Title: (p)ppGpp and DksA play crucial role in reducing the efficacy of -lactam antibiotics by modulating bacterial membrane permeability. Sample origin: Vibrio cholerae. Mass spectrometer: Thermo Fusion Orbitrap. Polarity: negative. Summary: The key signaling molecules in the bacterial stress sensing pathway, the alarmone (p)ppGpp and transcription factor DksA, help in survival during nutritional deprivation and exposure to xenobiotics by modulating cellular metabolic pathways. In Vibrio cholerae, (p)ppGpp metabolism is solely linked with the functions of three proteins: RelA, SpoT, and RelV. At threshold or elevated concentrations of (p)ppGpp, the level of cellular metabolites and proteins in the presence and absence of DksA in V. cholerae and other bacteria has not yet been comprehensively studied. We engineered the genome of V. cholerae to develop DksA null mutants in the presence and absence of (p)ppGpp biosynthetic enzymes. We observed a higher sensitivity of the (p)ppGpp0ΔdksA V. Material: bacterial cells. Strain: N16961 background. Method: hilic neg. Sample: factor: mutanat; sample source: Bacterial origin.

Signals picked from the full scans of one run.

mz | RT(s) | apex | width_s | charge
434.672 | 1273 | 5.2e3 | 25 | -
576.658 | 1273 | 5.0e3 | 12 | -
143.991 | 1274 | 7.1e3 | 207 | -
452.644 | 1274 | 6.0e3 | 55 | -
534.646 | 1274 | 4.9e3 | 67 | -
418.724 | 1276 | 1.4e4 | 106 | -
178.842 | 1276 | 5.3e3 | 27 | -
298.157 | 1276 | 5.1e3 | 73 | -
322.744 | 1278 | 3.2e4 | 110 | -
306.770 | 1278 | 1.5e4 | 103 | -
456.632 | 1278 | 1.2e4 | 73 | -
402.750 | 1278 | 8.2e3 | 50 | -
466.591 | 1278 | 7.7e3 | 23 | -
352.213 | 1278 | 5.4e3 | 55 | -
646.497 | 1278 | 5.3e3 | 16 | -
394.737 | 1278 | 5.1e3 | 117 | -
127.001 | 1280 | 3.7e4 | 11 | -
394.679 | 1280 | 1.2e4 | 110 | -
454.635 | 1280 | 1.1e4 | 101 | -
286.807 | 1280 | 9.5e3 | 110 | -
154.037 | 1280 | 6.6e3 | 80 | -
566.589 | 1280 | 5.0e3 | 35 | -
570.584 | 1282 | 7.8e3 | 92 | -
169.877 | 1283 | 9.5e3 | 67 | -
554.610 | 1283 | 7.0e3 | 41 | -
74.962 | 1283 | 6.0e3 | 112 | -
690.525 | 1283 | 5.2e3 | 21 | -
134.895 | 1285 | 4.1e4 | 67 | -
380.703 | 1285 | 1.1e4 | 83 | -
308.767 | 1287 | 7.6e3 | 94 | -
572.581 | 1287 | 6.8e3 | 69 | -
80.917 | 1287 | 5.2e3 | 43 | -
542.545 | 1287 | 5.0e3 | 14 | -
157.123 | 1290 | 4.5e4 | 165 | 1
592.631 | 1290 | 6.1e3 | 85 | -
400.671 | 1290 | 5.7e3 | 12 | -
568.586 | 1292 | 9.6e3 | 92 | -
450.617 | 1292 | 7.8e3 | 66 | -
544.600 | 1292 | 6.5e3 | 43 | -
396.677 | 1294 | 2.1e4 | 99 | -
320.804 | 1294 | 7.2e3 | 129 | -
458.630 | 1294 | 5.1e3 | 50 | -
178.842 | 1294 | 5.1e3 | 18 | -
111.020 | 1296 | 4.7e4 | 43 | -
528.568 | 1296 | 8.7e3 | 76 | -
682.426 | 1296 | 7.3e3 | 80 | -
132.057 | 1296 | 6.4e3 | 27 | -
586.529 | 1296 | 5.3e3 | 48 | -
243.006 | 1296 | 5.0e3 | 60 | -
598.481 | 1297 | 5.1e3 | 34 | -
194.906 | 1297 | 5.1e3 | 43 | -
108.021 | 1299 | 6.8e3 | 53 | -
300.754 | 1301 | 1.1e4 | 66 | -
280.888 | 1301 | 8.5e3 | 62 | -
618.475 | 1301 | 8.2e3 | 57 | -
340.773 | 1301 | 7.1e3 | 131 | -
154.947 | 1301 | 6.5e3 | 73 | -
588.525 | 1303 | 6.6e3 | 28 | -
576.657 | 1303 | 5.6e3 | 16 | -
354.820 | 1305 | 8.4e3 | 64 | -
668.478 | 1305 | 5.6e3 | 51 | -
616.449 | 1305 | 5.0e3 | 9 | -
93.009 | 1306 | 6.7e3 | 46 | -
264.914 | 1306 | 5.3e3 | 25 | -
398.674 | 1308 | 1.2e4 | 89 | -
664.456 | 1308 | 5.2e3 | 20 | -
542.545 | 1313 | 5.5e3 | 41 | -
256.843 | 1315 | 7.5e3 | 83 | -
330.776 | 1315 | 6.2e3 | 73 | -
646.496 | 1315 | 5.7e3 | 28 | -
343.742 | 1315 | 5.1e3 | 30 | -
658.466 | 1317 | 6.4e3 | 103 | -
127.076 | 1317 | 5.0e3 | 44 | -
164.021 | 1317 | 5.0e3 | 37 | -
113.061 | 1319 | 5.1e3 | 27 | -
201.802 | 1321 | 1.2e4 | 57 | -
101.981 | 1321 | 6.0e3 | 117 | -
100.964 | 1321 | 5.3e3 | 27 | -
622.469 | 1322 | 6.7e3 | 92 | -
193.816 | 1322 | 6.6e3 | 57 | -
458.630 | 1322 | 5.2e3 | 25 | -
199.805 | 1324 | 5.2e4 | 64 | -
128.959 | 1324 | 5.2e4 | 39 | -
546.539 | 1324 | 1.1e4 | 98 | -
332.773 | 1324 | 5.5e3 | 34 | -
754.361 | 1326 | 7.8e3 | 51 | -
296.919 | 1328 | 5.9e3 | 83 | -
674.439 | 1328 | 5.4e3 | 50 | -
378.705 | 1329 | 6.3e3 | 82 | -
418.326 | 1329 | 5.6e3 | 25 | -
118.931 | 1331 | 5.6e4 | 34 | -
408.947 | 1333 | 5.4e3 | 30 | -
594.487 | 1333 | 5.1e3 | 34 | -
118.918 | 1336 | 5.6e3 | 28 | -
647.441 | 1338 | 5.4e3 | 11 | -
162.839 | 1342 | 4.1e4 | 46 | -
169.877 | 1347 | 6.0e3 | 21 | -
162.839 | 1349 | 4.0e4 | 7 | -
664.455 | 1349 | 5.6e3 | 28 | -
157.123 | 1351 | 4.3e4 | 28 | -
752.364 | 1351 | 7.8e3 | 76 | -
684.392 | 1351 | 5.6e3 | 23 | -
972.135 | 1351 | 5.3e3 | 16 | -
219.175 | 1354 | 5.4e3 | 39 | -
125.929 | 1356 | 5.1e3 | 23 | -
770.334 | 1356 | 5.0e3 | 9 | -
132.954 | 1356 | 5.0e3 | 14 | -
162.839 | 1358 | 5.3e4 | 11 | -
96.970 | 1363 | 5.0e4 | 14 | -
414.850 | 1363 | 5.2e3 | 21 | -
